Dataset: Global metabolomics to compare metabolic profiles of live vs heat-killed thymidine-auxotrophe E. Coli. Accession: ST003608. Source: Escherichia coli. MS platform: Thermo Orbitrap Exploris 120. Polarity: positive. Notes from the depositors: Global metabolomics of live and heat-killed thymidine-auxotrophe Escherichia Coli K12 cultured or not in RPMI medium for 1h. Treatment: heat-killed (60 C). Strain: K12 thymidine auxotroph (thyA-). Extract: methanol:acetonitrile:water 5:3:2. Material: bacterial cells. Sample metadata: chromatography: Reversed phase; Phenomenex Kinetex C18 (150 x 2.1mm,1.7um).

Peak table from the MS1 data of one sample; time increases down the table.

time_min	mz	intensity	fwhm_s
2.03	425.156	1.3e5	1
2.03	731.542	1.2e5	3
2.03	744.554	1.2e5	5
2.03	716.523	1.2e5	5
2.03	90.977	1.1e5	2
2.03	112.520	1.1e5	1
2.03	294.939	1.0e5	5
2.03	261.110	9.7e4	2
2.03	354.932	9.1e4	12
2.03	78.392	8.2e4	4
2.03	712.489	7.3e4	4
2.03	563.504	7.2e4	2
2.03	755.662	6.6e4	2
2.03	151.131	6.2e4	3
2.03	362.926	5.8e4	5
2.03	385.184	5.7e4	3
2.03	184.002	5.1e4	2
2.03	720.545	4.8e4	5
2.03	182.962	4.7e4	12
2.03	191.164	1.5e5	1
2.03	547.492	1.2e5	3
2.03	173.154	4.9e4	5
2.03	354.285	4.7e4	2
2.04	487.105	2.4e5	5
2.04	767.341	1.2e5	2
2.04	262.582	6.7e4	2
2.05	607.227	9.5e5	2
2.05	265.107	9.5e5	1
2.05	241.567	6.9e5	4
2.05	121.064	4.9e5	3
2.05	101.052	4.3e5	3
2.05	385.165	3.7e5	2
2.05	102.291	2.8e5	3
2.05	96.794	2.4e5	4
2.05	687.249	2.3e5	2
2.05	827.272	2.2e5	3
2.05	523.130	1.9e5	4
2.05	427.142	1.9e5	4
2.05	800.314	9.2e5	2
2.05	304.300	7.9e5	3
2.05	383.149	7.8e5	1
2.05	460.270	7.7e5	3
2.05	129.055	7.5e5	2
2.05	293.102	7.2e5	1
2.05	279.093	7.1e5	3
2.05	242.567	5.9e5	4
2.05	127.039	5.9e5	2
2.05	88.043	3.2e5	2
2.05	427.134	2.8e5	7
2.05	97.046	2.7e5	2
2.05	119.048	2.6e5	3
2.05	482.103	2.5e5	3
2.05	197.597	2.3e5	2
2.05	82.053	1.7e5	3
2.05	203.107	1.4e5	2
2.05	101.303	1.2e5	3
2.05	197.847	9.7e4	2
2.06	527.287	6.6e5	7
2.06	418.223	6.3e5	7
2.06	221.053	4.2e5	2
2.06	469.233	3.1e5	2
2.06	145.050	2.4e5	4
2.06	416.640	2.2e5	3
2.06	251.572	2.1e5	3
2.06	528.108	2.0e5	3
2.06	119.086	2.0e5	2
2.06	295.117	1.6e5	3
2.06	250.572	1.5e5	4
2.06	450.189	1.5e5	5
2.06	471.249	7.9e5	4
2.06	371.176	2.6e5	2
2.06	266.110	1.6e5	1
2.06	130.533	1.4e5	4
2.06	198.835	1.4e5	4
2.06	499.244	1.2e5	5
2.07	295.227	6.8e5	2
2.07	853.294	5.4e5	3
2.07	313.237	4.8e5	2
2.07	412.171	4.4e5	3
2.07	813.314	3.6e5	5
2.07	388.171	3.3e5	2
2.07	262.080	3.2e5	4
2.07	863.323	2.9e5	4
2.07	243.565	2.7e5	1
2.07	151.075	2.4e5	2
2.07	88.594	2.2e5	4
2.07	512.276	2.0e5	4
2.07	516.332	1.9e5	4
2.07	473.265	5.2e5	4
2.07	222.053	3.0e5	2
2.07	416.137	2.4e5	4
2.07	269.129	1.4e5	2
2.07	371.327	4.3e5	1
2.07	128.118	4.0e5	3
2.08	140.082	7.7e5	3
2.08	263.080	4.7e5	4
2.08	163.098	2.3e5	3
2.08	329.175	2.2e5	1
2.08	122.071	2.1e5	3
2.08	616.177	1.9e5	5
2.08	255.232	1.3e5	3
2.08	834.417	4.8e5	1
2.08	311.164	4.3e5	2
2.08	489.106	3.2e5	4
2.08	285.242	3.2e5	3
2.08	258.279	2.9e5	2
2.08	102.291	2.4e5	1
2.08	517.254	2.4e5	3
2.08	283.593	2.2e5	2
2.08	242.068	2.1e5	2
2.08	737.330	2.0e5	2
2.08	498.260	1.9e5	1
2.08	102.092	1.8e5	6
2.08	738.334	1.7e5	1
2.08	283.263	1.7e5	2
2.08	514.291	1.6e5	4
2.08	435.246	1.4e5	3
2.08	97.046	1.4e5	1
2.08	856.398	1.4e5	2
2.08	539.287	1.3e5	2
2.08	102.542	6.5e4	2
2.09	477.150	8.5e5	3
2.09	298.347	8.2e5	2
2.09	87.092	3.7e5	3
2.09	327.008	3.4e5	1
2.09	101.035	3.3e5	1
2.09	76.039	2.4e5	2
2.09	74.060	2.0e5	7
2.09	387.150	1.4e5	2
2.09	203.086	1.1e5	3
2.09	199.180	9.8e4	3
2.09	491.101	9.4e4	1
2.09	195.993	8.4e4	7
2.09	448.233	4.6e5	5
2.09	243.565	3.1e5	1
2.09	329.005	2.9e5	1
2.09	98.014	1.9e5	1
2.09	474.268	1.5e5	3
2.09	457.224	1.5e5	4
2.09	542.250	1.4e5	3
2.09	809.352	1.3e5	2
2.09	132.035	1.2e5	2
2.09	745.558	8.3e4	19
2.09	299.183	6.1e4	2
2.10	79.029	5.4e4	5
2.10	487.244	2.8e5	4
2.10	110.522	2.3e5	2
2.10	445.233	2.3e5	3
2.10	103.087	2.0e5	3
2.10	179.093	2.0e5	4
2.10	478.153	1.7e5	3
2.10	102.291	1.5e5	1
2.10	209.154	1.2e5	2
2.10	112.519	9.3e4	5
2.11	690.507	4.8e5	14
2.11	393.286	3.7e5	1
2.11	119.049	2.5e5	2
2.11	765.325	2.3e5	1
2.11	793.320	2.0e5	2
2.11	80.037	1.7e5	6
2.11	376.260	1.7e5	1
2.11	226.952	1.6e5	2
2.11	367.154	1.5e5	2
2.11	398.241	1.4e5	1
2.11	402.191	1.4e5	1
2.11	421.317	1.2e5	1
2.11	89.008	8.9e4	2
2.11	780.474	7.3e4	1
2.11	227.201	6.0e4	5
2.11	144.984	5.1e4	2
2.11	718.539	5.3e5	13
2.11	357.170	5.0e5	2
2.11	374.196	4.8e5	2
2.11	402.228	4.1e5	2
2.11	470.288	3.5e5	2
2.11	470.226	2.4e5	1
2.11	760.369	2.1e5	1
2.11	251.128	1.9e5	2
2.11	172.170	1.6e5	1
2.11	425.207	6.7e4	2
2.11	261.107	5.3e4	1
2.11	838.450	8.6e5	3
2.11	415.212	6.2e5	2
2.11	379.152	4.7e5	2
2.11	211.087	2.9e5	2
2.11	823.367	2.2e5	1
2.11	899.514	1.9e5	1
2.11	527.366	1.6e5	2
2.11	408.251	1.4e5	2
2.11	235.133	1.0e5	2
2.11	408.150	8.2e4	2
2.11	271.188	7.8e4	1
2.11	452.321	7.5e4	2
2.11	171.138	7.2e4	2
2.11	448.687	4.9e4	1
2.12	437.194	9.1e5	2
2.12	877.532	5.9e5	2
2.12	432.202	2.4e5	2
2.12	415.175	1.4e5	2
2.12	510.193	8.6e4	5
